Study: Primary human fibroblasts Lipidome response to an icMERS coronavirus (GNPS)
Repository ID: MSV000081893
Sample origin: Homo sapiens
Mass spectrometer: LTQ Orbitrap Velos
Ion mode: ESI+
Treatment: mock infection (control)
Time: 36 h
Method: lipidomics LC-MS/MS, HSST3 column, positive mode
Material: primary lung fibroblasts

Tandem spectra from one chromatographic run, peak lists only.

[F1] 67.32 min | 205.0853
{"ions": [[99.129, 53], [121.139, 125], [128.158, 50], [145.183, 108], [149.125, 999], [163.195, 249], [164.121, 141], [177.140, 144], [187.209, 338], [188.183, 238]]}

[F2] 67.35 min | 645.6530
{"ions": [[393.443, 78], [407.460, 83], [435.486, 107], [449.463, 95], [463.516, 123], [477.556, 96], [491.559, 102], [505.607, 86], [519.562, 128], [533.686, 83], [547.609, 93], [561.625, 120], [609.732, 110], [627.690, 999]]}

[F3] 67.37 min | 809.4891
{"ions": [[340.052, 138], [417.458, 458], [435.470, 999], [750.665, 51], [791.957, 130], [792.577, 191]]}

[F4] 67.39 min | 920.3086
{"ions": [[149.044, 260], [167.055, 73], [184.073, 999], [221.084, 402], [225.042, 386], [239.094, 258], [281.050, 126], [295.102, 94], [299.061, 220], [355.069, 55]]}

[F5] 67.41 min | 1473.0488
{"ions": [[848.676, 725], [854.618, 645], [871.817, 748], [872.619, 631], [877.597, 811], [878.619, 629], [879.718, 717], [880.732, 751], [897.706, 611], [898.637, 999], [899.746, 845], [900.675, 650], [1454.611, 895], [1455.419, 974]]}

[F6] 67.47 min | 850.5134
{"ions": [[184.039, 827], [430.683, 124], [576.640, 201], [709.834, 269], [774.505, 152], [790.031, 136], [790.873, 323], [791.793, 999], [792.911, 383], [794.894, 387], [804.985, 158], [831.997, 293], [832.917, 958], [833.864, 255]]}

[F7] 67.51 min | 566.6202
{"ions": [[267.302, 118], [281.330, 125], [282.316, 196], [298.367, 70], [299.329, 48], [300.348, 665], [309.379, 150], [310.370, 107], [328.367, 52], [370.418, 239], [536.756, 40], [547.857, 89], [548.760, 295], [549.684, 999]]}

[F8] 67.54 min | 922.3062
{"ions": [[149.044, 95], [184.073, 999], [185.076, 78], [221.084, 122], [225.042, 133], [239.094, 99], [299.061, 69], [524.575, 76]]}

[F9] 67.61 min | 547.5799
{"ions": [[151.102, 131], [193.145, 97], [295.303, 92], [337.385, 104], [351.395, 110], [379.444, 125], [407.490, 84], [421.515, 100], [435.494, 104], [463.553, 147], [474.518, 153], [528.745, 92], [529.635, 999], [530.560, 259]]}

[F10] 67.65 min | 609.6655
{"ions": [[355.116, 999], [356.146, 43], [371.113, 60], [553.681, 53], [563.730, 96], [577.219, 70], [590.784, 308], [591.753, 434], [592.728, 139]]}

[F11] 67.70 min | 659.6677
{"ions": [[337.340, 79], [351.366, 86], [365.407, 102], [379.409, 83], [393.410, 94], [407.441, 93], [421.385, 80], [435.466, 82], [449.505, 91], [491.533, 81], [575.652, 79], [603.712, 80], [623.770, 107], [641.758, 999]]}

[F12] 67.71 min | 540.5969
{"ions": [[232.169, 26], [282.315, 37], [283.318, 44], [296.331, 33], [297.334, 43], [521.584, 65], [522.587, 22], [540.597, 999]]}

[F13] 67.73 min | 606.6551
{"ions": [[350.433, 118], [548.736, 384], [556.738, 134], [574.758, 125], [578.793, 400], [587.759, 192], [588.765, 999], [589.817, 188]]}

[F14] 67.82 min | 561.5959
{"ions": [[123.126, 61], [137.146, 51], [151.134, 90], [165.163, 96], [295.369, 71], [323.403, 90], [337.417, 105], [489.494, 64], [505.652, 114], [525.639, 46], [529.475, 115], [542.685, 106], [543.692, 999], [544.632, 73]]}

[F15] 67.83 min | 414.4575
{"ions": [[227.154, 84], [301.338, 196], [302.226, 299], [311.360, 344], [326.346, 64], [330.281, 88], [340.374, 999], [355.351, 76], [360.060, 170], [369.288, 62], [386.429, 143], [395.286, 98], [396.426, 506], [397.489, 106]]}

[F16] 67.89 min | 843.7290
{"ions": [[184.011, 999], [783.893, 71], [808.019, 55], [811.795, 41], [825.060, 106], [825.904, 903], [826.876, 83]]}

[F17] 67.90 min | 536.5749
{"ions": [[535.601, 293], [536.216, 6], [536.253, 6], [536.291, 6], [536.328, 7], [536.366, 8], [536.404, 8], [536.440, 7], [536.574, 999], [536.705, 7], [536.741, 8], [536.779, 7], [536.817, 7], [536.854, 6]]}

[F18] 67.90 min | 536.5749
{"ions": [[281.125, 203], [503.236, 337], [519.190, 999]]}

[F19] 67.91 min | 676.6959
{"ions": [[393.417, 44], [603.751, 76], [604.776, 77], [620.832, 57], [640.819, 59], [641.842, 116], [643.903, 59], [644.795, 153], [648.821, 68], [657.855, 68], [658.793, 867], [659.734, 999]]}

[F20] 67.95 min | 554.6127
{"ions": [[535.935, 999], [536.860, 44]]}

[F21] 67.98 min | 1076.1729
{"ions": [[296.330, 82], [524.575, 993], [525.579, 637], [538.590, 62], [552.606, 999], [553.610, 688]]}

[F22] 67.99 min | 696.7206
{"ions": [[311.294, 113], [440.498, 394], [454.378, 141], [550.684, 77], [551.691, 119], [564.741, 183], [565.715, 331], [608.790, 72], [631.857, 76], [638.718, 84], [661.866, 73], [677.798, 260], [678.794, 999], [679.720, 285]]}

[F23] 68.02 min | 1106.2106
{"ions": [[296.330, 40], [552.606, 503], [553.609, 999], [554.612, 527]]}

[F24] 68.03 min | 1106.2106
{"ions": [[552.853, 524], [553.779, 999], [554.729, 516]]}

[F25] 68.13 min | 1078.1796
{"ions": [[268.299, 126], [269.303, 83], [296.331, 320], [297.334, 254], [298.337, 48], [507.568, 52], [524.575, 497], [525.579, 946], [526.582, 479], [535.599, 61], [552.607, 462], [553.610, 999], [554.613, 551]]}

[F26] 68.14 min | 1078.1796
{"ions": [[524.749, 552], [525.686, 879], [526.663, 387], [552.767, 582], [553.677, 999], [554.646, 482]]}

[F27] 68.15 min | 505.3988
{"ions": [[151.178, 51], [253.096, 40], [281.214, 76], [283.108, 109], [417.373, 82], [421.505, 50], [447.445, 97], [459.384, 43], [469.444, 108], [475.577, 40], [487.553, 999], [497.100, 52]]}

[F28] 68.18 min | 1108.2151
{"ions": [[297.333, 41], [552.607, 152], [553.609, 665], [554.613, 999], [555.616, 669], [556.618, 163]]}

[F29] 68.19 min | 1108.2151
{"ions": [[552.776, 168], [553.771, 680], [554.708, 999], [555.664, 697], [556.664, 172]]}

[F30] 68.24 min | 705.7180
{"ions": [[184.060, 115], [398.461, 57], [574.723, 299], [579.478, 180], [645.728, 99], [647.785, 50], [668.958, 41], [669.828, 102], [673.770, 78], [686.873, 264], [687.845, 999], [688.861, 149]]}

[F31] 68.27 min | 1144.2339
{"ions": [[515.434, 65], [539.474, 67], [552.726, 285], [592.786, 999], [759.739, 106], [795.749, 43], [810.829, 67], [891.745, 71], [1070.147, 69], [1084.397, 98], [1086.157, 62], [1108.360, 59], [1112.133, 209], [1126.271, 323]]}

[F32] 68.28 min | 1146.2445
{"ions": [[552.677, 507], [593.753, 46], [594.741, 999], [759.741, 71], [1114.147, 40], [1128.215, 92]]}

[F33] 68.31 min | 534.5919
{"ions": [[534.361, 5], [534.406, 5], [534.434, 6], [534.597, 999], [534.727, 7], [534.796, 6], [534.868, 5]]}

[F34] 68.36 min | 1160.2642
{"ions": [[296.330, 82], [300.325, 111], [356.388, 47], [552.606, 724], [553.609, 569], [608.668, 952], [609.671, 999]]}

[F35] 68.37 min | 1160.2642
{"ions": [[552.703, 448], [553.708, 428], [608.767, 914], [609.742, 999]]}

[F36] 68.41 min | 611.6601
{"ions": [[149.045, 115], [191.179, 110], [221.083, 203], [222.084, 89], [239.094, 99], [281.050, 84], [285.009, 97], [299.061, 108], [300.061, 121], [301.329, 106], [355.069, 687], [356.069, 999], [357.391, 67], [416.035, 103]]}

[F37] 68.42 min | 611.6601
{"ions": [[221.170, 49], [301.329, 53], [355.102, 761], [356.095, 999], [357.129, 428], [372.324, 123], [373.409, 105], [547.709, 65], [578.170, 82], [579.206, 44], [592.712, 97], [593.662, 184], [594.497, 141]]}

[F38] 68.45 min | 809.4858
{"ions": [[184.023, 120], [340.034, 151], [417.506, 473], [435.507, 999], [625.639, 46], [626.662, 78], [749.668, 188], [750.695, 576], [752.851, 45], [753.799, 68], [781.934, 41], [791.003, 175], [791.898, 332], [792.668, 225]]}

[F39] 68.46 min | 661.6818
{"ions": [[601.733, 66], [603.715, 105], [605.774, 43], [619.792, 72], [625.752, 180], [629.745, 59], [642.980, 115], [643.806, 999], [644.862, 91]]}

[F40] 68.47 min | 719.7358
{"ions": [[184.128, 80], [578.627, 546], [658.815, 55], [659.756, 144], [661.789, 80], [662.783, 101], [663.796, 107], [683.765, 116], [684.770, 73], [687.872, 54], [691.923, 51], [700.853, 285], [701.819, 999], [702.796, 256]]}

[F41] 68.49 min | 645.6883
{"ions": [[393.404, 72], [435.432, 51], [477.578, 76], [519.653, 50], [561.684, 87], [585.696, 69], [587.683, 160], [589.742, 66], [603.699, 95], [609.785, 92], [613.784, 55], [626.942, 107], [627.727, 999], [628.680, 148]]}

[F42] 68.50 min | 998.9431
{"ions": [[124.999, 81], [135.116, 43], [184.073, 999], [240.947, 56], [493.231, 48], [494.229, 50], [745.504, 93], [746.508, 343], [747.512, 86], [938.903, 44], [980.846, 46]]}

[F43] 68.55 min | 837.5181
{"ions": [[340.075, 115], [445.532, 526], [463.530, 999], [778.716, 207], [819.967, 71], [820.682, 124]]}

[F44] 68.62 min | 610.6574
{"ions": [[149.044, 171], [221.083, 267], [239.094, 168], [281.050, 126], [285.009, 246], [296.330, 117], [297.333, 102], [299.060, 230], [300.325, 226], [301.328, 343], [355.069, 999], [356.387, 117], [357.391, 206], [591.661, 189]]}

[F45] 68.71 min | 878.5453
{"ions": [[184.108, 426], [283.279, 122], [595.557, 243], [596.657, 162], [597.634, 355], [598.679, 310], [599.703, 133], [604.710, 127], [737.757, 224], [818.804, 287], [819.912, 278], [860.026, 577], [860.895, 999], [861.824, 159]]}

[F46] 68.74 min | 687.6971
{"ions": [[421.484, 90], [435.511, 89], [463.554, 96], [477.553, 116], [491.587, 88], [505.585, 111], [533.627, 90], [547.628, 105], [554.720, 138], [555.736, 258], [561.661, 98], [603.793, 94], [651.875, 109], [669.817, 999]]}

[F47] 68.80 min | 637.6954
{"ions": [[259.190, 167], [367.326, 58], [544.740, 50], [573.825, 46], [579.550, 83], [581.304, 460], [590.847, 65], [591.730, 999], [592.480, 59], [602.703, 49], [609.882, 55], [619.029, 160], [619.754, 658], [620.716, 673]]}

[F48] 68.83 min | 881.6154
{"ions": [[147.116, 56], [184.073, 75], [363.171, 48], [399.135, 72], [455.197, 293], [456.201, 28], [511.260, 106], [531.228, 59], [581.338, 117], [587.291, 39], [637.399, 61], [657.369, 65], [713.430, 39], [881.618, 999]]}

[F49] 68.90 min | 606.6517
{"ions": [[312.386, 517], [326.407, 257], [341.216, 253], [368.455, 147], [588.783, 999], [589.794, 334]]}

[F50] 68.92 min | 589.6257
{"ions": [[151.124, 92], [193.229, 78], [323.391, 72], [337.399, 77], [348.393, 66], [351.411, 68], [379.450, 90], [407.482, 78], [435.532, 108], [449.514, 84], [463.559, 117], [533.666, 78], [571.709, 999], [572.671, 92]]}

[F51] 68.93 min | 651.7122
{"ions": [[521.821, 57], [539.594, 58], [563.766, 53], [577.425, 49], [591.685, 80], [593.592, 101], [595.708, 65], [605.871, 62], [616.735, 95], [619.716, 95], [623.837, 45], [633.132, 281], [633.843, 999], [634.728, 481]]}

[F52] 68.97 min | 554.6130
{"ions": [[296.331, 214], [297.334, 305], [298.337, 48], [300.326, 25], [301.329, 35], [535.600, 133], [536.604, 57], [554.613, 999]]}

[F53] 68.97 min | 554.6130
{"ions": [[535.898, 387], [536.813, 21], [554.620, 999]]}

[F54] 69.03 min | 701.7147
{"ions": [[309.354, 68], [323.268, 67], [365.375, 75], [407.416, 78], [435.457, 68], [449.537, 75], [533.630, 66], [575.685, 71], [613.683, 67], [643.772, 86], [645.721, 65], [665.795, 102], [682.855, 86], [683.807, 999]]}

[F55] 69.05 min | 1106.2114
{"ions": [[552.606, 523], [553.609, 999], [554.613, 506]]}

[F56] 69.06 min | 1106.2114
{"ions": [[552.769, 520], [553.698, 999], [554.657, 509]]}

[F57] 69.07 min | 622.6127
{"ions": [[267.278, 474], [282.321, 999], [298.347, 102], [300.343, 225], [323.370, 573], [324.348, 65], [342.382, 69], [354.419, 80], [370.405, 275], [398.389, 55], [591.755, 117], [592.756, 100], [604.689, 521], [605.778, 266]]}

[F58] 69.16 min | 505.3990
{"ions": [[123.067, 41], [151.173, 62], [239.288, 45], [267.282, 65], [281.320, 118], [295.351, 45], [379.453, 57], [431.506, 67], [447.301, 101], [461.406, 40], [469.544, 61], [487.522, 999], [488.417, 103]]}

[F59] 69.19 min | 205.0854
{"ions": [[135.143, 105], [135.953, 83], [144.010, 50], [145.154, 95], [149.122, 999], [159.143, 69], [161.104, 54], [163.970, 49], [187.207, 568], [195.001, 66], [198.023, 61]]}

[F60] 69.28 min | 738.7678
{"ions": [[378.367, 174], [521.502, 88], [607.846, 352], [650.870, 74], [655.853, 127], [667.886, 83], [673.883, 140], [680.820, 242], [682.837, 100], [685.863, 79], [702.938, 103], [703.863, 211], [720.719, 999], [721.747, 362]]}

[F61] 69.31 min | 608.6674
{"ions": [[300.340, 178], [328.395, 74], [370.439, 244], [552.430, 49], [590.746, 402], [591.723, 999]]}

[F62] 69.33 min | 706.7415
{"ions": [[184.033, 56], [632.890, 50], [653.951, 122], [671.186, 72], [671.849, 999], [687.833, 64], [688.834, 263], [689.815, 364]]}

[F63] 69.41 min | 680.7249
{"ions": [[201.112, 193], [323.370, 174], [324.346, 175], [338.391, 86], [356.418, 999], [357.349, 99], [605.798, 56], [622.778, 152], [624.833, 102], [644.879, 102], [645.877, 169], [661.841, 399], [662.807, 746], [663.806, 992]]}

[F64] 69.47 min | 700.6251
{"ions": [[553.532, 43], [554.742, 97], [567.818, 87], [568.777, 151], [569.711, 83], [572.705, 74], [641.804, 50], [642.753, 86], [681.819, 243], [682.817, 455], [683.700, 999]]}

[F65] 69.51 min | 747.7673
{"ions": [[123.117, 40], [184.073, 999], [185.076, 131]]}

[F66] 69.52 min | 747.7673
{"ions": [[184.025, 229], [185.020, 48], [605.782, 63], [606.682, 688], [687.707, 77], [688.668, 40], [711.877, 67], [715.938, 50], [729.233, 94], [729.894, 999], [730.806, 139]]}

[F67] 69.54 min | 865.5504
{"ions": [[340.016, 118], [473.550, 639], [491.531, 999], [806.782, 106], [847.043, 60], [847.936, 126], [848.624, 119]]}

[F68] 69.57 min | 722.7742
{"ions": [[646.867, 45], [647.809, 100], [662.878, 55], [669.864, 130], [687.838, 490], [703.984, 133], [704.866, 428], [705.800, 999]]}

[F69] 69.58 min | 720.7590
{"ions": [[95.085, 41], [109.101, 41], [123.116, 45], [184.073, 999], [702.748, 47], [720.769, 266]]}

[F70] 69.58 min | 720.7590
{"ions": [[184.137, 58], [325.406, 52], [339.379, 46], [367.389, 45], [381.397, 44], [479.535, 46], [579.510, 73], [660.659, 45], [662.820, 56], [685.848, 290], [688.875, 50], [702.011, 103], [702.963, 533], [703.833, 999]]}

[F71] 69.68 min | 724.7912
{"ions": [[364.286, 69], [688.873, 109], [689.861, 174], [706.856, 999], [707.805, 69]]}

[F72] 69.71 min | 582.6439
{"ions": [[563.949, 999], [564.970, 48]]}

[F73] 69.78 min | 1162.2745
{"ions": [[580.637, 498], [581.640, 999], [582.643, 494]]}

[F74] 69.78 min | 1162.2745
{"ions": [[580.881, 538], [581.766, 999], [582.660, 486]]}

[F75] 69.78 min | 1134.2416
{"ions": [[296.330, 43], [552.606, 506], [553.609, 979], [554.613, 446], [580.637, 463], [581.640, 999], [582.643, 537]]}

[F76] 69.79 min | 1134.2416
{"ions": [[552.773, 472], [553.735, 880], [554.715, 451], [580.805, 479], [581.742, 999], [582.706, 494]]}

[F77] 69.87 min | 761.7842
{"ions": [[184.044, 999], [185.058, 162], [505.320, 44], [648.752, 41], [701.876, 69], [725.899, 68], [726.849, 52], [729.879, 45], [742.932, 84], [743.916, 534], [744.867, 149]]}

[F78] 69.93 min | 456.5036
{"ions": [[90.979, 43], [300.324, 267], [301.328, 999], [302.332, 847], [312.353, 111], [339.380, 106], [340.385, 183], [368.417, 51], [410.461, 80], [415.777, 46]]}

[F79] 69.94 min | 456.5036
{"ions": [[300.333, 263], [301.328, 999], [302.319, 915], [456.502, 82]]}

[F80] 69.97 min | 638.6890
{"ions": [[300.368, 176], [311.264, 105], [354.433, 78], [508.613, 62], [510.651, 63], [577.735, 70], [578.711, 151], [579.681, 95], [580.661, 79], [582.416, 270], [592.801, 123], [619.837, 399], [620.795, 999], [621.681, 329]]}

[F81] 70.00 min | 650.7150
{"ions": [[295.353, 127], [368.434, 52], [370.453, 61], [632.944, 273], [633.802, 999]]}

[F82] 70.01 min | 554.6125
{"ions": [[535.858, 999], [536.796, 61]]}

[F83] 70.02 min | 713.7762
{"ions": [[132.138, 182], [133.141, 65], [580.637, 56], [581.640, 407], [582.643, 999]]}

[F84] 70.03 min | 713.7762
{"ions": [[580.772, 133], [581.780, 753], [582.746, 999], [695.831, 61]]}

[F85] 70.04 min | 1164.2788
{"ions": [[580.638, 174], [581.640, 697], [582.644, 999], [583.647, 661], [584.649, 164]]}

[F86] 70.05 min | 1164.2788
{"ions": [[580.857, 174], [581.850, 699], [582.799, 999], [583.760, 692], [584.750, 185]]}

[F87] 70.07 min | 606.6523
{"ions": [[533.727, 60], [587.764, 63], [588.816, 999]]}

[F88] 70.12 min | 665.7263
{"ions": [[171.126, 194], [227.205, 197], [245.205, 151], [300.368, 97], [356.430, 197], [553.471, 114], [605.615, 107], [607.594, 70], [608.533, 257], [609.495, 999], [630.646, 330], [646.994, 192], [647.788, 632], [648.764, 576]]}

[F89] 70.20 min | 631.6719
{"ions": [[151.174, 71], [193.189, 67], [337.393, 71], [393.471, 98], [407.498, 96], [505.672, 115], [519.753, 125], [533.713, 91], [547.710, 119], [561.723, 86], [573.552, 41], [575.751, 76], [613.741, 999], [614.738, 84]]}

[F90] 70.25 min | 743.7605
{"ions": [[309.335, 58], [323.325, 67], [337.347, 56], [351.379, 65], [365.371, 65], [393.454, 59], [407.498, 74], [519.573, 59], [655.783, 60], [683.926, 56], [685.860, 72], [697.894, 57], [707.940, 83], [725.875, 999]]}

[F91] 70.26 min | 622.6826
{"ions": [[267.238, 144], [282.334, 142], [300.362, 669], [323.364, 184], [354.413, 187], [356.430, 999], [426.477, 76], [590.734, 44], [604.706, 314], [605.726, 160]]}
